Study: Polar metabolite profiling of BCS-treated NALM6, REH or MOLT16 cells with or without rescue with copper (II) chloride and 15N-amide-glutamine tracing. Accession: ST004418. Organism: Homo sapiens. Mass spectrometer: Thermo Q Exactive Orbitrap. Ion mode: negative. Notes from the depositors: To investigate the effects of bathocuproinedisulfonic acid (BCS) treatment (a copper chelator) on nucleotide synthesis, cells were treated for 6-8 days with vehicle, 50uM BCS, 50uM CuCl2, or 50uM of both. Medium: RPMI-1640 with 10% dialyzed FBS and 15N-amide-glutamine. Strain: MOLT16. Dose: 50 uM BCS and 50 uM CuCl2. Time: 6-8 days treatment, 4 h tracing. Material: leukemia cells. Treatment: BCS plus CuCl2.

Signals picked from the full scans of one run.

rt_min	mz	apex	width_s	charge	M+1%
9.16	71.014	2.0e6	9	-	-
9.16	89.025	1.7e6	37	-	-
9.16	838.136	1.6e6	6	-	-
9.16	393.049	1.5e6	4	1	16
9.16	124.009	1.1e6	12	-	-
9.16	229.977	9.4e5	7	-	-
9.16	347.044	8.6e5	7	-	-
9.16	199.037	8.4e5	6	-	-
9.16	365.036	8.3e5	8	-	-
9.16	387.039	7.8e5	4	-	-
9.16	449.075	7.7e5	7	-	-
9.16	272.090	6.9e5	49	-	-
9.16	390.049	6.2e5	6	1	22
9.16	263.041	4.6e5	6	-	-
9.16	264.073	4.5e5	6	-	-
9.16	148.035	4.4e5	13	-	-
9.16	341.073	3.9e5	9	-	-
9.16	429.049	3.8e5	6	-	-
9.16	361.023	3.7e5	7	-	-
9.16	386.042	3.6e5	4	-	-
9.16	563.949	3.5e5	4	-	-
9.16	346.047	3.5e5	4	-	-
9.16	394.063	3.1e5	4	-	-
9.16	421.063	2.9e5	6	-	-
9.16	234.063	2.8e5	6	-	-
9.16	440.106	2.7e5	4	-	-
9.16	448.079	2.7e5	6	-	-
9.16	303.054	2.7e5	4	-	-
9.16	373.058	2.7e5	6	-	-
9.16	259.046	2.6e5	4	-	-
9.16	393.068	2.6e5	4	-	-
9.16	409.008	2.4e5	6	-	-
9.16	230.068	2.4e5	4	-	-
9.16	401.066	2.3e5	4	-	-
9.16	453.016	2.2e5	4	-	-
9.16	619.098	2.2e5	4	-	-
9.16	479.085	2.0e5	6	-	-
9.16	407.046	2.0e5	4	-	-
9.16	360.094	2.0e5	4	-	-
9.16	390.999	2.0e5	6	-	-
9.16	233.031	1.9e5	7	-	-
9.16	405.068	1.9e5	4	-	-
9.16	277.944	1.9e5	4	-	-
9.16	256.237	1.9e5	4	-	-
9.16	447.060	1.8e5	8	-	-
9.16	344.074	1.7e5	6	-	-
9.16	364.042	1.7e5	7	-	-
9.16	303.466	1.7e5	25	-	-
9.16	279.084	1.6e5	4	-	-
9.16	373.027	1.6e5	3	-	-
9.16	402.050	1.6e5	4	-	-
9.16	428.053	1.5e5	6	-	-
9.16	316.036	1.5e5	7	-	-
9.16	522.089	1.5e5	4	-	-
9.16	467.117	1.5e5	23	-	-
9.18	86.000	1.1e6	4	-	-
9.18	76.970	8.4e5	24	-	-
9.18	88.988	7.5e5	32	-	-
9.18	403.101	2.9e5	4	-	-
9.18	247.094	2.5e5	4	-	-
9.20	253.003	2.0e6	6	-	-
9.20	234.992	1.1e6	6	-	-
9.20	339.057	9.7e5	6	-	-
9.20	145.063	8.7e5	9	-	-
9.20	379.052	8.5e5	10	-	-
9.20	437.020	6.1e5	7	-	-
9.20	300.040	5.0e5	7	-	-
9.20	396.972	4.7e5	6	-	-
9.20	407.011	4.6e5	4	-	-
9.20	359.026	3.3e5	3	-	-
9.22	393.080	2.0e5	13	1	19
9.23	128.050	1.9e6	15	-	-
9.23	157.016	1.4e6	25	-	-
9.23	217.047	1.3e6	12	-	-
9.23	350.051	4.4e5	4	-	-
9.25	389.014	1.2e6	23	1	33
9.25	117.010	9.3e5	9	-	-
9.25	354.065	6.1e5	4	-	-
9.25	550.062	4.7e5	4	-	-
9.27	351.040	2.2e5	9	-	-
9.28	83.014	1.7e6	23	-	-
9.28	131.037	1.3e6	19	-	-
9.28	255.233	8.0e5	7	-	-
9.28	333.077	5.0e5	4	-	-
9.28	565.034	4.8e5	4	-	-
9.30	337.042	6.2e5	4	-	-
9.30	229.959	4.6e5	4	-	-
9.33	213.983	1.7e6	31	-	-
9.33	231.063	7.0e5	20	1	3
9.33	396.972	5.2e5	4	-	-
9.33	426.955	3.8e5	4	-	-
9.34	341.110	1.5e5	15	-	-
9.35	257.982	2.3e6	4	-	-
9.35	198.991	2.0e6	22	-	-
9.35	364.992	9.3e5	16	-	-
9.35	570.998	8.0e5	23	1	15
9.35	73.029	7.5e5	19	-	-
9.35	409.100	6.9e5	24	-	-
9.35	535.076	5.2e5	13	-	-
9.35	351.081	4.4e5	17	-	-
9.35	445.074	4.1e5	4	-	-
9.35	382.063	4.0e5	7	-	-
9.35	431.095	3.9e5	4	-	-
9.37	85.030	2.1e6	32	-	-
9.37	131.048	2.0e6	16	-	-
9.37	375.004	1.6e6	15	-	-
9.37	211.003	1.3e6	17	-	-
9.37	170.011	1.2e6	6	-	-
9.37	392.065	1.1e6	6	-	-
9.37	72.993	1.0e6	25	-	-
9.37	549.060	9.4e5	20	-	-
9.37	351.035	9.1e5	7	-	-
9.37	347.043	8.1e5	4	-	-
9.37	259.985	5.5e5	6	-	-
9.37	391.069	5.3e5	4	-	-
9.37	353.993	5.2e5	4	-	-
9.37	557.057	4.6e5	4	-	-
9.37	265.021	4.4e5	4	-	-
9.37	337.042	4.3e5	4	-	-
9.37	529.086	4.1e5	4	-	-
9.37	351.233	3.8e5	4	-	-
9.37	357.028	3.7e5	4	-	-
9.37	348.058	3.5e5	4	-	-
9.37	496.095	3.3e5	4	-	-
9.39	375.015	3.5e5	6	-	-
9.40	374.054	5.7e5	17	-	-
9.40	607.940	5.1e5	20	-	-
9.45	128.009	1.2e6	23	-	-
9.45	361.050	1.1e6	4	-	-
9.45	393.015	9.5e5	17	-	-
9.45	373.029	8.8e5	6	-	-
9.45	394.946	5.0e5	4	-	-
9.45	262.077	4.8e5	10	-	-
9.45	682.134	4.2e5	4	1	5
9.45	394.054	3.6e5	4	-	-
9.45	551.072	3.6e5	4	-	-
9.45	310.080	3.0e5	4	-	-
9.45	377.045	2.8e5	4	-	-
9.49	345.059	1.3e6	16	-	-
9.51	571.055	4.5e5	25	1	49
9.51	468.101	2.3e5	13	1	15
9.52	293.052	3.2e5	4	-	-
9.54	291.073	3.0e5	10	1	7
9.54	175.053	1.6e6	6	-	-
9.54	234.992	1.3e6	4	-	-
9.54	367.069	1.1e6	4	-	-
9.54	351.043	1.0e6	5	-	-
9.54	278.999	9.8e5	6	-	-
9.54	161.011	7.6e5	12	-	-
9.54	349.058	7.3e5	4	-	-
9.54	327.048	6.8e5	10	-	-
9.54	254.992	6.6e5	4	-	-
9.54	245.971	5.5e5	4	-	-
9.54	121.031	5.2e5	29	-	-
9.54	200.999	4.8e5	28	-	-
9.54	337.042	4.8e5	5	-	-
9.54	302.051	4.7e5	4	-	-
9.54	308.981	4.6e5	3	-	-
9.54	129.032	4.5e5	10	-	-
9.54	333.067	4.2e5	4	-	-
9.54	248.050	4.1e5	4	-	-
9.54	265.020	4.0e5	4	-	-
9.54	535.128	4.0e5	10	-	-
9.54	262.057	3.9e5	7	-	-
9.54	255.063	3.9e5	4	-	-
9.54	337.090	3.7e5	13	-	-
9.54	359.066	3.6e5	3	-	-
9.54	242.068	3.4e5	4	-	-
9.54	389.052	3.0e5	4	-	-
9.54	230.067	3.0e5	4	-	-
9.54	436.023	2.9e5	4	-	-
9.54	295.884	2.8e5	4	-	-
9.54	366.971	2.8e5	8	-	-
9.54	398.093	2.6e5	4	-	-
9.56	321.047	1.6e6	8	1	11
9.56	292.068	9.0e5	15	-	-
9.57	119.037	2.1e6	6	-	-
9.57	376.042	1.8e6	3	-	-
9.57	349.042	1.2e6	3	-	-
9.57	247.046	1.2e6	6	-	-
9.57	130.024	1.1e6	10	-	-
9.57	367.036	1.1e6	3	-	-
9.57	317.032	1.0e6	4	1	2
9.57	359.028	9.7e5	4	-	-
9.57	126.021	7.7e5	7	-	-
9.57	347.043	7.0e5	4	-	-
9.57	394.053	6.6e5	3	-	-
9.57	152.990	6.5e5	19	-	-
9.57	361.024	6.2e5	3	-	-
9.57	394.947	5.6e5	3	-	-
9.57	407.014	5.4e5	4	-	-
9.57	489.071	4.6e5	9	-	-
9.57	461.076	4.5e5	10	1	10
9.57	390.050	4.1e5	8	-	-
9.57	251.042	3.1e5	4	-	-
9.57	396.972	3.1e5	9	-	-
9.57	278.003	3.0e5	4	-	-
9.57	346.063	2.9e5	4	-	-
9.57	355.053	2.8e5	4	-	-
9.57	314.053	2.5e5	4	-	-
